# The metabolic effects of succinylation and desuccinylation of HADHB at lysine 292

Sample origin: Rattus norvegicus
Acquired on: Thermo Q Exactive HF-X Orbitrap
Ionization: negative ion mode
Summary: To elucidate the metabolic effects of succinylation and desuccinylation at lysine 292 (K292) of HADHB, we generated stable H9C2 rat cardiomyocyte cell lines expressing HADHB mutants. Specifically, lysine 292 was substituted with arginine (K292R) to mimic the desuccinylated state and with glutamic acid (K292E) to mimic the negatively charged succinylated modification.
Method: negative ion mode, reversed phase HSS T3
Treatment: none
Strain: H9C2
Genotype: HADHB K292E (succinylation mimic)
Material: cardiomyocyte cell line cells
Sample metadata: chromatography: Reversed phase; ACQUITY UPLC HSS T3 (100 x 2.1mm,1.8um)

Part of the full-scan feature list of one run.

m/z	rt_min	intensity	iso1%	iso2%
110.9843	1.04	5.4e6	-	-
197.0217	1.04	4.1e6	-	-
199.0185	1.04	1.7e6	-	-
166.8597	1.04	1.4e6	-	-
106.9796	1.04	8.2e5	-	-
187.0965	1.04	6.9e5	-	-
105.0179	1.05	3.0e6	-	-
474.7375	1.05	1.1e6	-	-
150.0009	1.06	9.5e5	-	-
80.9738	1.06	7.0e5	-	-
155.8643	1.09	2.0e6	-	-
508.7172	1.09	1.6e6	-	-
231.0447	1.10	3.6e6	-	-
510.7620	1.10	1.5e6	-	-
283.0506	1.11	3.2e6	-	-
512.7567	1.11	1.9e6	-	-
554.8245	1.12	5.3e6	-	-
576.8024	1.12	5.0e6	-	-
240.9768	1.12	4.3e6	-	-
252.4902	1.12	3.6e6	-	-
96.7186	1.12	1.8e6	-	-
80.9621	1.12	1.8e6	-	-
97.2192	1.12	1.8e6	-	-
412.8818	1.14	5.6e6	-	-
259.0213	1.14	5.3e6	-	-
156.9899	1.14	4.7e6	-	-
168.9902	1.14	4.1e6	-	-
246.0208	1.14	3.4e6	-	-
532.8417	1.14	3.1e6	-	-
136.8908	1.14	2.9e6	-	-
185.0218	1.14	2.7e6	-	-
110.9748	1.14	2.0e6	-	-
386.0326	1.15	5.7e6	-	-
545.9794	1.15	5.4e6	-	-
146.0269	1.15	4.6e6	-	-
524.0007	1.15	4.3e6	-	-
292.9224	1.15	4.3e6	-	-
308.9779	1.15	3.5e6	-	-
782.0625	1.15	3.4e6	-	-
633.1295	1.15	3.2e6	-	-
481.9763	1.15	3.1e6	-	-
76.5182	1.15	3.1e6	-	-
184.0194	1.15	2.9e6	-	-
166.0169	1.15	2.8e6	-	-
174.0401	1.15	2.7e6	-	-
97.9582	1.15	2.6e6	-	-
308.0990	1.15	2.1e6	-	-
166.9743	1.15	2.1e6	-	-
196.9497	1.15	1.9e6	-	-
114.9318	1.16	6.1e6	-	-
216.9184	1.16	5.9e6	-	-
228.0634	1.16	5.3e6	-	-
226.0135	1.16	5.2e6	-	-
147.0291	1.16	4.3e6	-	-
122.0237	1.16	4.3e6	-	-
466.0125	1.16	4.1e6	-	-
164.0113	1.16	4.0e6	-	-
341.0387	1.16	4.0e6	-	-
257.0429	1.16	3.5e6	-	-
167.0202	1.16	3.2e6	-	-
115.0026	1.16	3.2e6	-	-
448.0128	1.16	3.0e6	-	-
218.0390	1.16	3.0e6	-	-
126.9971	1.16	2.6e6	-	-
172.0204	1.16	2.3e6	-	-
208.0280	1.16	2.2e6	-	-
166.0505	1.16	2.1e6	-	-
160.0603	1.16	2.1e6	-	-
154.9190	1.16	1.8e6	-	-
304.0610	1.16	1.6e6	-	-
229.0116	1.16	1.5e6	-	-
85.0283	1.16	1.5e6	-	-
118.0287	1.17	3.8e6	-	-
300.0260	1.17	3.6e6	-	-
228.0018	1.19	3.9e6	-	-
238.0250	1.19	3.5e6	-	-
383.1149	1.19	2.3e6	-	-
359.0812	1.19	1.8e6	-	-
247.9938	1.19	1.7e6	-	-
154.9171	1.19	1.5e6	-	-
288.0048	1.20	5.7e6	-	-
396.8422	1.20	1.7e6	-	-
345.9637	1.20	1.5e6	-	-
628.0553	1.20	1.4e6	-	-
280.0597	1.20	1.3e6	-	-
191.0088	1.20	1.3e6	-	-
235.1070	1.21	3.5e6	-	-
166.0631	1.21	1.9e6	-	-
454.8009	1.21	1.8e6	-	-
102.0550	1.21	1.7e6	-	-
439.0243	1.21	1.7e6	-	-
483.9815	1.21	1.5e6	-	-
321.1224	1.21	1.4e6	-	-
136.9166	1.21	1.3e6	-	-
188.0551	1.21	1.3e6	-	-
362.1020	1.21	1.1e6	-	-
195.0886	1.22	4.7e6	-	-
136.1239	1.22	4.5e6	-	-
257.0897	1.22	3.2e6	-	-
290.2069	1.22	3.1e6	-	-
272.8420	1.22	3.0e6	-	-
452.8035	1.22	2.6e6	-	-
390.8028	1.22	2.3e6	-	-
330.7998	1.22	1.9e6	-	-
514.8070	1.22	1.6e6	-	-
328.1675	1.22	1.2e6	-	-
240.4841	1.22	1.2e6	-	-
474.7847	1.22	1.0e6	-	-
236.8655	1.22	1.0e6	-	-
250.0467	1.24	5.2e6	-	-
267.0737	1.24	2.4e6	-	-
190.0418	1.24	2.4e6	-	-
283.1626	1.24	1.8e6	-	-
242.1000	1.24	1.6e6	-	-
249.1444	1.24	1.2e6	-	-
274.8391	1.24	9.5e5	-	-
665.9399	1.24	8.2e5	-	-
263.0433	1.25	4.2e6	-	-
282.0835	1.25	3.6e6	-	-
392.8005	1.25	1.9e6	-	-
234.8684	1.25	1.5e6	-	-
308.0047	1.25	1.3e6	-	-
450.7585	1.25	9.9e5	-	-
108.9008	1.25	8.6e5	-	-
153.0218	1.25	8.4e5	-	-
146.9820	1.26	2.5e6	-	-
150.8854	1.26	1.6e6	-	-
208.9824	1.26	1.5e6	-	-
567.9599	1.26	1.4e6	-	-
265.0400	1.26	1.3e6	-	-
576.9063	1.26	1.2e6	-	-
148.9790	1.26	9.5e5	-	-
608.0823	1.26	7.3e5	-	-
204.0045	1.26	6.3e5	-	-
448.0042	1.27	2.4e6	-	-
514.8007	1.27	1.4e6	-	-
328.8034	1.27	1.1e6	-	-
532.8416	1.27	6.9e5	-	-
110.8977	1.27	5.4e5	-	-
305.0682	1.29	5.7e6	28	-
171.0269	1.29	2.3e6	-	-
168.9901	1.29	1.2e6	-	-
170.0231	1.29	1.1e6	-	-
613.1444	1.30	1.9e6	-	-
655.1061	1.30	1.1e6	-	-
177.0399	1.30	8.5e5	-	-
289.0088	1.31	3.1e6	-	-
612.1505	1.31	2.7e6	-	-
315.0033	1.31	6.7e5	-	-
279.0387	1.32	5.9e6	-	-
360.0701	1.32	2.1e6	-	-
89.0201	1.32	1.9e6	-	-
242.0793	1.32	9.7e5	-	-
130.0750	1.32	8.8e5	-	-
154.0501	1.32	4.9e5	-	-
246.0163	1.33	5.4e6	-	-
212.0891	1.33	5.0e6	-	-
643.1154	1.33	1.7e6	-	-
332.7982	1.33	7.7e5	-	-
119.9459	1.33	7.1e5	-	-
354.8268	1.33	6.4e5	-	-
117.0132	1.33	5.2e5	-	-
321.0536	1.35	1.3e6	-	-
154.0613	1.35	7.1e5	-	-
127.0139	1.35	6.5e5	-	-
154.8799	1.35	5.6e5	-	-
161.0443	1.36	5.1e6	-	-
224.1076	1.36	4.8e6	14	-
579.0247	1.36	1.5e6	-	-
277.0341	1.36	7.5e5	-	-
370.0063	1.36	7.5e5	-	-
236.9776	1.36	6.9e5	-	-
367.0551	1.36	6.5e5	-	-
94.0288	1.36	6.4e5	-	-
310.8642	1.36	5.9e5	-	-
183.1020	1.36	5.8e5	-	-
208.8442	1.36	4.5e5	-	-
103.0389	1.37	5.6e6	-	-
129.0185	1.37	3.3e6	-	-
219.0761	1.37	3.3e6	-	-
137.0345	1.37	3.0e6	-	-
219.1335	1.37	2.9e6	-	-
162.1078	1.37	1.2e6	-	-
192.0328	1.37	1.2e6	-	-
174.0224	1.37	1.1e6	-	-
253.0923	1.37	9.3e5	-	-
112.0391	1.37	8.6e5	-	-
92.0104	1.37	6.0e5	-	-
140.0344	1.37	5.6e5	-	-
231.9808	1.37	4.9e5	-	-
239.0771	1.38	4.8e6	-	-
144.0653	1.38	1.4e6	-	-
450.2343	1.38	1.3e6	-	-
187.1073	1.38	1.2e6	-	-
591.2325	1.38	9.7e5	-	-
332.0500	1.38	8.4e5	-	-
99.0188	1.38	8.1e5	-	-
209.0596	1.38	8.0e5	-	-
157.0768	1.38	7.8e5	-	-
107.0240	1.38	7.7e5	-	-
126.0300	1.38	5.7e5	-	-
88.0109	1.38	5.3e5	-	-
294.0934	1.38	5.3e5	-	-
407.9647	1.38	5.1e5	-	-
618.9217	1.38	4.8e5	-	-
159.0291	1.40	1.4e6	-	-
289.5106	1.40	6.4e5	-	-
278.8577	1.40	5.0e5	-	-
283.0677	1.41	5.3e6	10	-
232.9016	1.41	6.2e5	-	-
134.8642	1.41	6.0e5	-	-
97.2193	1.41	5.6e5	-	-
96.7186	1.41	5.4e5	-	-
403.0199	1.42	4.7e5	-	-
457.1580	1.43	6.6e5	-	-
316.4205	1.43	6.6e5	-	-
197.8072	1.45	1.0e6	-	-
199.8042	1.45	7.0e5	-	-
364.9594	1.45	6.2e5	-	-
654.2699	1.45	6.0e5	-	-
141.0549	1.45	5.5e5	-	-
243.9658	1.45	5.3e5	-	-
200.9539	1.45	5.3e5	-	-
234.9989	1.45	5.2e5	-	-
156.0289	1.45	5.0e5	-	-
236.9309	1.46	1.9e6	-	-
169.0608	1.46	1.8e6	-	-
238.9279	1.46	6.0e5	-	-
136.0394	1.46	4.5e5	-	-
260.9757	1.47	2.5e6	-	-
290.8609	1.47	4.5e5	-	-
145.0496	1.48	3.5e6	-	-
463.1130	1.48	2.2e6	-	-
401.1114	1.48	1.3e6	-	-
160.0428	1.48	1.0e6	-	-
147.0654	1.48	7.9e5	-	-
301.0265	1.48	7.1e5	-	-
292.8275	1.48	6.9e5	-	-
101.0194	1.48	6.0e5	-	-
96.9864	1.48	5.6e5	-	-
273.0377	1.48	5.2e5	-	-
118.9683	1.50	3.6e6	-	-
376.1182	1.50	1.5e6	-	-
258.9135	1.50	1.3e6	-	-
240.9769	1.50	1.2e6	-	-
198.9748	1.50	1.0e6	-	-
280.9789	1.50	8.8e5	-	-
423.0925	1.50	8.4e5	-	-
387.0269	1.50	6.9e5	-	-
261.0080	1.50	6.8e5	-	-
157.0608	1.50	6.3e5	-	-
121.0386	1.50	6.0e5	-	-
296.8689	1.50	5.9e5	-	-
403.1100	1.50	5.3e5	-	-
203.0484	1.51	6.0e6	-	-
266.0897	1.51	3.1e6	17	-
282.9576	1.51	1.5e6	-	-
197.0424	1.51	1.3e6	-	-
356.1197	1.51	8.0e5	-	-
162.8923	1.51	6.0e5	-	-
239.0255	1.51	5.7e5	-	-
618.9218	1.51	5.6e5	-	-
364.0668	1.52	4.5e6	13	-
298.9305	1.52	1.6e6	-	-
327.9344	1.52	7.5e5	-	-
216.0871	1.52	6.9e5	-	-
340.9148	1.52	6.2e5	-	-
75.5158	1.52	5.3e5	-	-
647.9295	1.52	5.2e5	-	-
223.0184	1.54	4.1e6	-	-
245.1139	1.54	5.8e5	-	-
98.9630	1.54	5.8e5	-	-
260.9099	1.54	5.3e5	-	-
213.1851	1.54	5.0e5	-	-
485.0924	1.55	9.1e5	-	-
172.9976	1.55	7.0e5	-	-
633.1295	1.55	6.6e5	-	-
197.1173	1.55	5.2e5	-	-
100.0391	1.55	5.1e5	-	-
613.1440	1.56	7.0e5	-	-
145.0861	1.56	6.6e5	-	-
160.8917	1.56	6.1e5	-	-
144.0291	1.56	5.8e5	-	-
116.9230	1.56	5.4e5	-	-
292.8276	1.56	5.2e5	-	-
94.9798	1.56	5.1e5	-	-
183.0042	1.56	4.8e5	-	-
179.0549	1.57	4.9e6	-	-
89.9948	1.57	9.3e5	-	-
174.9458	1.57	7.6e5	-	-
463.9985	1.57	6.8e5	-	-
522.9528	1.57	6.6e5	-	-
185.0557	1.57	6.3e5	-	-
97.9582	1.57	6.0e5	-	-
107.0240	1.57	5.1e5	-	-
195.0534	1.57	4.9e5	-	-
151.0422	1.58	2.5e6	14	-
87.0440	1.58	1.1e6	-	-
96.9809	1.58	8.6e5	-	-
240.4842	1.58	8.4e5	-	-
404.9986	1.58	6.5e5	-	-
324.9596	1.58	6.2e5	-	-
253.0314	1.58	5.9e5	-	-
122.0315	1.58	4.5e5	-	-
424.9758	1.60	1.2e6	-	-
143.0202	1.60	5.5e5	-	-
154.9182	1.61	1.1e6	-	-
96.7185	1.61	5.7e5	-	-
115.0582	1.61	5.5e5	-	-
565.0508	1.62	1.8e6	-	-
194.0374	1.62	7.2e5	-	-
183.1018	1.62	6.9e5	-	-
136.0507	1.62	5.9e5	-	-
252.9908	1.62	4.7e5	-	-
155.0453	1.62	4.7e5	-	-
271.9401	1.63	1.4e6	-	-
244.9847	1.63	7.5e5	-	-
126.0186	1.63	6.3e5	-	-
328.0587	1.65	5.6e5	-	-
127.0002	1.65	5.5e5	-	-
340.9145	1.65	4.6e5	-	-
612.1510	1.66	7.0e5	-	-
309.4588	1.66	6.8e5	-	-
305.5692	1.66	6.5e5	-	-
297.2426	1.66	6.2e5	-	-
110.0348	1.66	5.9e5	-	-
112.9408	1.66	5.1e5	-	-
549.9529	1.68	6.0e5	-	-
159.8928	1.68	5.7e5	-	-
401.0150	1.68	5.4e5	-	-
156.9164	1.68	4.6e5	-	-
113.0344	1.70	1.2e6	-	-
100.0029	1.70	8.7e5	-	-
633.1295	1.70	8.1e5	-	-
388.0137	1.70	5.9e5	-	-
386.0356	1.71	8.6e5	-	-
461.9479	1.71	7.2e5	-	-
329.0824	1.71	4.8e5	-	-
156.9151	1.71	4.5e5	-	-
114.0186	1.72	1.8e6	-	-
401.9444	1.72	8.2e5	-	-
160.0608	1.72	5.7e5	-	-
240.0808	1.72	5.5e5	-	-
91.0026	1.72	5.4e5	-	-
90.0264	1.73	2.1e6	-	-
304.0326	1.73	1.2e6	-	-
284.0905	1.73	9.1e5	-	-
157.0127	1.73	6.8e5	-	-
300.0028	1.73	5.5e5	-	-
139.0390	1.73	5.3e5	-	-
126.0299	1.73	5.2e5	-	-
196.0603	1.75	1.5e6	-	-
431.1682	1.75	1.4e6	-	-
279.9882	1.75	1.4e6	-	-
343.9861	1.75	9.4e5	-	-
361.4855	1.75	8.6e5	-	-
181.0698	1.75	6.1e5	-	-
491.0943	1.75	5.3e5	-	-
403.9935	1.76	1.8e6	-	-
409.0896	1.76	1.8e6	-	-
202.0444	1.76	1.3e6	-	-
281.9856	1.76	7.5e5	-	-
695.0209	1.76	7.4e5	-	-
200.0470	1.77	3.6e6	-	-
471.0893	1.77	2.2e6	-	-
329.1494	1.77	2.0e6	-	-
95.0240	1.77	1.2e6	-	-
538.1896	1.77	1.2e6	-	-
276.0850	1.77	1.1e6	-	-
190.0261	1.77	1.1e6	-	-
361.9890	1.77	6.4e5	-	-
118.0651	1.77	5.6e5	-	-
249.0498	1.77	4.7e5	-	-
180.0660	1.78	4.4e6	-	-
341.9885	1.78	2.7e6	-	-
75.0076	1.78	2.3e6	-	-
366.0321	1.78	1.9e6	-	-
214.0711	1.78	1.9e6	-	-
433.1350	1.78	1.4e6	30	-
88.0030	1.78	1.1e6	-	-
411.0864	1.78	7.8e5	-	-
422.1559	1.78	7.8e5	-	-
198.0758	1.78	7.5e5	-	-
467.0488	1.78	6.5e5	-	-
110.0347	1.78	6.0e5	-	-
108.0442	1.78	4.8e5	-	-
201.1238	1.78	4.7e5	-	-
92.0104	1.78	4.5e5	-	-
328.0778	1.80	2.6e6	-	-
723.9746	1.80	7.8e5	-	-
399.9463	1.80	7.7e5	-	-
238.0033	1.80	6.8e5	-	-
163.5210	1.80	6.5e5	-	-
164.6229	1.80	5.3e5	-	-
91.0287	1.80	5.0e5	-	-
248.1136	1.80	4.6e5	-	-
116.0343	1.81	2.3e6	-	-
96.9756	1.81	1.7e6	-	-
96.0081	1.81	1.3e6	-	-
347.1098	1.81	6.2e5	-	-
